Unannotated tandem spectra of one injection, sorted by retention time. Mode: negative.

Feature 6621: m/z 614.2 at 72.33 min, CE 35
mz        Intensity
===================
221.9     211
414.5     169
453.0     266
525.7     176
526.5     320
529.7     243
543.4     132
545.8     199
553.4     81
566.3     357
567.1     68
568.1     377
570.3     984
572.0     226
578.1     945
592.0     296
595.7     1000
596.4     417
597.0     281

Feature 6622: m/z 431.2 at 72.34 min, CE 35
mz        Intensity
===================
134.8     108
175.1     54
209.0     164
254.9     171
275.1     58
281.1     99
291.2     123
294.7     77
323.5     125
325.2     91
340.4     355
341.5     105
343.5     135
346.1     88
353.4     77
359.1     196
363.2     134
367.5     431
375.5     83
384.9     1000
386.5     69
387.3     99
393.3     162
394.2     161
395.1     161
410.9     443
412.6     948
413.4     512

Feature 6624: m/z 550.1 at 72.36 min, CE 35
mz        Intensity
===================
190.1     34
201.9     107
219.8     565
255.1     27
329.0     27
395.4     30
408.0     34
450.1     40
454.3     1000
460.4     59
478.1     51
504.5     55
512.2     48
514.1     406
531.6     117
532.4     107
535.4     67
541.9     51

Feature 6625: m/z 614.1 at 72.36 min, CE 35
mz        Intensity
===================
283.8     143
297.3     187
411.9     207
430.0     104
505.7     63
517.3     277
518.4     131
525.3     557
546.1     343
551.6     110
556.6     100
557.8     388
568.2     286
570.2     139
571.3     251
574.3     121
590.6     166
596.1     1000
597.3     199
599.1     68

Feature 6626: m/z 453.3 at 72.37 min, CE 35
mz        Intensity
===================
311.9     28
407.4     1000
435.2     37

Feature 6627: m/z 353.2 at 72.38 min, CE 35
mz        Intensity
===================
132.5     21
170.8     32
187.1     21
210.9     24
241.1     42
243.1     65
255.3     28
257.4     117
259.4     99
283.4     23
307.0     37
308.1     24
309.0     44
309.9     46
311.0     56
315.9     26
330.4     25
335.2     1000
336.2     41
337.3     205

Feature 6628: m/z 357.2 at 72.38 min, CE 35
mz        Intensity
===================
156.8     33
201.2     46
215.2     41
221.0     22
229.2     30
243.2     44
271.3     28
285.1     43
287.4     29
289.0     21
297.3     31
299.5     28
311.1     58
313.3     57
315.4     24
322.0     27
323.4     90
339.3     1000
340.1     27
341.3     125

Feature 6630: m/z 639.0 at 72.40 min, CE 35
mz        Intensity
===================
331.2     65
381.2     22
531.1     1000
620.4     26

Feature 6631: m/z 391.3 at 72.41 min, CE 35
mz        Intensity
===================
202.9     27
247.2     20
249.5     20
299.1     30
309.1     40
323.0     31
327.4     256
331.7     39
337.4     152
339.4     21
345.3     1000
346.9     25
353.3     23
355.2     110
356.2     43
373.3     292

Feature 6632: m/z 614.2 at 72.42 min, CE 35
mz        Intensity
===================
253.4     149
380.4     267
413.2     110
440.1     70
461.4     70
483.5     206
522.0     293
528.7     307
530.0     1000
531.1     153
539.7     238
541.7     256
545.6     129
553.8     67
562.9     43
568.2     243
569.5     181
572.2     52
577.3     221
578.5     168
579.2     295
595.3     477
596.1     361
597.0     110
605.4     369

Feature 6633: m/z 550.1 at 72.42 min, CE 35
mz        Intensity
===================
199.9     33
201.8     154
219.9     756
257.8     24
391.7     24
454.3     1000
465.1     29
474.4     27
476.0     34
502.9     27
504.2     87
505.2     31
512.3     24
514.3     324
515.1     39
531.0     43
533.0     41

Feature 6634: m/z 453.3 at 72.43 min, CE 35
mz        Intensity
===================
200.8     23
407.4     1000
435.2     104

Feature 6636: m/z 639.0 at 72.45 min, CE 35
mz        Intensity
===================
281.0     54
331.1     32
531.1     1000
574.0     23

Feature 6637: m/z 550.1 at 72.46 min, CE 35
mz        Intensity
===================
166.9     94
201.9     176
219.9     872
454.3     1000
460.4     48
470.6     51
476.1     69
493.5     25
503.9     88
512.3     180
514.2     599
532.2     88
541.4     54

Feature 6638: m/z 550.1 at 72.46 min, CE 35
mz        Intensity
===================
201.7     21
203.9     186
219.8     24
221.9     518
245.8     32
304.3     41
323.7     26
331.9     20
341.9     24
394.1     28
454.5     32
455.6     90
456.3     1000
466.8     32
495.7     38
503.5     32
505.2     33
506.1     28
507.4     28
514.4     69
516.0     308
534.2     26
536.5     68

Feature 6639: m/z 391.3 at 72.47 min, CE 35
mz        Intensity
===================
221.2     25
256.5     38
263.1     45
279.2     21
299.3     37
305.2     36
319.4     28
327.2     154
333.0     32
337.4     38
345.2     1000
346.1     28
347.1     68
355.2     44
357.2     21
373.2     299

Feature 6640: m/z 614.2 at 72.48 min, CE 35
mz        Intensity
===================
284.4     78
411.9     494
412.5     152
427.4     95
428.5     103
445.4     249
472.5     256
474.3     224
503.4     370
517.5     152
518.5     567
528.5     343
529.8     111
540.4     1000
546.0     335
551.5     251
552.7     234
568.2     191
569.8     228
578.0     534
584.9     185
586.2     171
595.5     839
596.2     837
598.7     198
605.1     244
611.2     161
613.9     382

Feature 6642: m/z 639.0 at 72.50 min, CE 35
mz        Intensity
===================
331.1     50
381.0     34
531.1     1000
602.4     38
621.2     42

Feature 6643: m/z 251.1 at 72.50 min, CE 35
mz        Intensity
===================
96.9      51
99.0      21
161.1     31
163.4     20
179.2     31
180.0     23
183.3     20
194.1     112
194.9     17
197.4     12
205.0     26
207.1     480
208.0     35
209.2     69
214.9     124
222.2     17
223.3     60
226.0     12
233.3     71
236.0     26
251.1     1000

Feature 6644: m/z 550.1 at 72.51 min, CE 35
mz        Intensity
===================
167.1     30
201.7     25
203.7     130
219.9     246
220.7     65
221.8     812
263.9     31
329.0     30
340.2     76
355.9     93
372.2     52
386.8     78
420.4     67
449.5     57
454.4     190
456.3     1000
463.4     29
479.5     57
483.8     79
489.6     69
491.6     47
506.0     42
514.3     296
516.1     403
520.2     27
533.8     223
534.6     32
542.9     66

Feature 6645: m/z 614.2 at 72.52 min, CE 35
mz        Intensity
===================
179.8     117
401.1     264
425.1     380
430.9     160
440.9     140
476.2     176
479.7     154
486.9     224
518.4     182
525.4     476
529.8     250
535.0     272
545.9     160
547.3     473
568.0     438
569.3     681
569.9     723
596.6     1000
613.8     438

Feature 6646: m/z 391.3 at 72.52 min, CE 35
mz        Intensity
===================
285.3     23
293.2     42
305.2     40
327.3     269
331.2     21
337.3     53
341.4     22
345.2     1000
345.9     57
355.2     74
371.2     38
373.2     169
374.1     53
375.7     29

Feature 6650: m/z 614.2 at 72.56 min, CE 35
mz        Intensity
===================
222.1     95
314.0     138
357.3     360
411.7     209
516.2     439
517.9     226
528.1     837
546.1     275
549.1     716
553.8     815
568.2     483
569.4     249
570.7     955
571.6     130
577.1     593
595.4     671
596.1     620
614.5     1000

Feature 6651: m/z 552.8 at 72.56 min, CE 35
mz        Intensity
===================
203.8     75
219.9     28
221.9     1000
222.9     57
254.1     23
300.0     31
366.4     29
405.0     59
425.2     28
454.4     86
455.2     35
456.3     546
457.4     127
458.4     24
464.2     22
485.0     50
506.8     140
508.2     21
509.1     49
514.3     58
516.1     229
517.3     27
534.4     82
535.1     78
550.7     29

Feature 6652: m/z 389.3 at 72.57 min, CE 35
mz        Intensity
===================
119.1     28
163.0     24
173.2     30
185.3     44
187.2     22
213.2     26
219.0     21
233.5     41
243.4     22
247.2     28
261.2     42
271.0     21
275.2     55
287.4     33
289.3     65
293.1     35
301.1     33
303.4     53
315.2     27
341.2     35
343.1     187
345.1     28
353.2     53
355.5     40
371.4     1000
372.4     131
373.4     27

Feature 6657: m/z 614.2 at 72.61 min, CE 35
mz        Intensity
===================
241.3     63
265.9     420
273.0     115
283.1     230
297.4     45
313.1     118
349.0     75
411.5     196
412.5     132
439.5     162
469.2     447
499.4     106
521.9     45
537.9     103
545.9     172
550.1     397
568.2     647
570.2     851
572.1     411
577.7     32
595.4     645
596.2     1000
596.8     104
597.6     173

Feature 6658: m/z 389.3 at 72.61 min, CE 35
mz        Intensity
===================
145.2     33
171.1     48
191.2     39
213.0     40
229.3     41
233.2     59
247.2     30
261.4     98
275.2     66
289.2     103
303.3     55
305.3     38
315.3     80
321.3     40
325.3     70
327.5     38
331.1     69
339.4     41
341.9     48
343.2     205
344.1     54
345.0     48
347.0     70
353.4     33
371.2     1000
372.2     72
373.3     90
374.1     34

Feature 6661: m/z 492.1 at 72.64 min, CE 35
mz        Intensity
===================
445.6     72
446.3     77
454.2     577
455.2     291
456.3     1000
473.7     36

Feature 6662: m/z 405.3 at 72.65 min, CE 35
mz        Intensity
===================
310.9     282
312.0     30
315.2     22
329.4     78
339.4     34
343.3     404
361.1     376
372.0     31
389.3     1000

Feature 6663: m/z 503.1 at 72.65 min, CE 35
mz        Intensity
===================
251.0     1000
258.8     45
272.3     45
274.2     49
284.8     44
357.3     64
358.2     54
365.2     63
375.4     39
412.7     65
413.5     80
429.9     64
433.2     52
436.8     113
439.6     86
443.4     90
445.1     67
455.6     57
456.5     70
457.3     296
459.5     176
465.3     68
466.3     39
467.1     152
483.4     53
485.2     536
487.7     66
494.2     85

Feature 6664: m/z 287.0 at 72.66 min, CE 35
mz        Intensity
===================
243.2     24
251.1     1000
269.3     81

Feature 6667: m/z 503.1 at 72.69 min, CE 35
mz        Intensity
===================
145.2     31
251.1     1000
253.2     30
359.0     22
402.9     31
415.2     32
431.3     33
439.9     47
448.7     20
456.9     475
457.8     55
459.8     102
464.5     36
467.2     125
468.3     49
480.6     21
484.9     202

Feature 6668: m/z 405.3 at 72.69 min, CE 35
mz        Intensity
===================
309.1     25
341.3     256
359.3     1000
361.7     24
387.2     126

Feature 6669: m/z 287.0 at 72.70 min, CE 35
mz        Intensity
===================
251.2     1000
269.3     54

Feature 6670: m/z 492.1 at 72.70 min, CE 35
mz        Intensity
===================
445.4     81
446.2     30
454.2     484
455.3     443
456.3     1000

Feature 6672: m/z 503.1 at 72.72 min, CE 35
mz        Intensity
===================
251.2     1000
457.0     166
458.3     73
459.4     25
466.1     76
467.2     40
468.6     21
480.5     24
484.5     45
485.3     36
487.2     31

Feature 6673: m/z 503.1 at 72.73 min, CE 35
mz        Intensity
===================
251.1     305
252.2     201
401.2     30
411.3     68
436.1     42
457.7     312
458.5     28
460.1     96
466.4     100
468.3     1000
469.0     44
477.5     27
485.4     51
494.3     31
499.1     34

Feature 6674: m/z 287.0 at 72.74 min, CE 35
mz        Intensity
===================
251.1     1000
269.2     38

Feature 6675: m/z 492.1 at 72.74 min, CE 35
mz        Intensity
===================
445.3     79
446.2     40
454.3     456
455.4     469
456.4     1000

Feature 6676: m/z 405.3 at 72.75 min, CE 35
mz        Intensity
===================
341.4     244
359.2     1000
360.9     28
386.9     38
387.6     35

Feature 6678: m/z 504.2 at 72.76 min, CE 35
mz        Intensity
===================
178.7     22
251.2     885
252.2     817
274.7     33
392.3     39
412.1     22
413.4     32
415.4     35
419.3     120
424.4     20
430.1     66
432.8     36
436.8     26
449.0     115
457.1     41
458.1     158
460.1     94
461.3     27
466.1     98
468.4     1000
469.4     25
486.1     77
486.8     36

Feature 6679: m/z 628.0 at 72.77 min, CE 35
mz        Intensity
===================
377.0     1000

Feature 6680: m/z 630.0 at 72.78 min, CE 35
mz        Intensity
===================
377.0     256
378.0     367
379.0     1000

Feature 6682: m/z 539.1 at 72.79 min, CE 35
mz        Intensity
===================
208.9     468
238.8     696
260.1     163
269.0     560
282.9     65
288.1     183
319.1     162
341.0     271
403.0     135
407.6     540
431.3     920
441.9     79
452.4     404
454.4     390
465.5     563
471.2     732
477.4     221
485.4     585
493.5     707
495.4     1000
501.3     613
503.2     691
520.8     428
522.1     142
523.1     873
531.4     321

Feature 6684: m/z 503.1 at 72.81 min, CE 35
mz        Intensity
===================
227.4     27
251.1     715
252.1     615
271.2     28
319.2     26
368.2     21
397.6     30
413.9     40
430.1     68
435.0     28
436.1     77
442.1     37
443.3     26
450.2     38
457.7     97
458.5     89
460.2     37
466.2     50
468.2     1000
469.3     21
475.7     76
486.0     97
488.3     25

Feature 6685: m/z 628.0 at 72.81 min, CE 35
mz        Intensity
===================
377.0     1000

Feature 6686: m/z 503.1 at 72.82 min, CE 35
mz        Intensity
===================
251.1     571
252.2     699
253.2     295
277.5     46
299.2     43
381.4     45
407.4     78
409.2     121
414.3     31
415.2     27
416.0     53
431.4     42
437.1     167
437.9     75
441.2     48
442.5     27
444.0     56
449.4     80
459.1     215
460.3     92
461.3     163
463.3     56
468.2     811
469.3     1000
470.3     54
482.7     78
486.4     111
487.4     87

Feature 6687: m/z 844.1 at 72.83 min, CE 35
mz        Intensity
===================
593.2     1000

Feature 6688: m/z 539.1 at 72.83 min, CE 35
mz        Intensity
===================
251.0     99
282.2     97
296.8     218
315.5     198
317.2     207
335.1     77
383.2     234
407.2     125
408.1     68
416.3     298
431.1     1000
470.2     151
492.3     189
493.4     308
503.3     627
505.5     133
508.8     75
521.7     72

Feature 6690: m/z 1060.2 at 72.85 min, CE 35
mz        Intensity
===================
809.3     1000

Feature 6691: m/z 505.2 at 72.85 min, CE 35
mz        Intensity
===================
226.8     228
251.1     424
252.1     1000
253.2     242
253.8     45
332.4     24
355.0     84
389.1     72
401.5     30
412.1     34
415.3     47
432.8     63
436.8     106
437.4     51
441.3     61
442.2     37
459.0     96
459.8     66
461.3     156
462.3     48
467.2     106
468.3     700
469.3     438
477.0     63
485.1     42
486.3     133
487.3     227
490.7     41

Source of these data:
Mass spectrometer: LTQ-FT (Thermo Fisher Scientific)
Run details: a blank or control run
Dataset: LC-MS analysis of parsley
Accession: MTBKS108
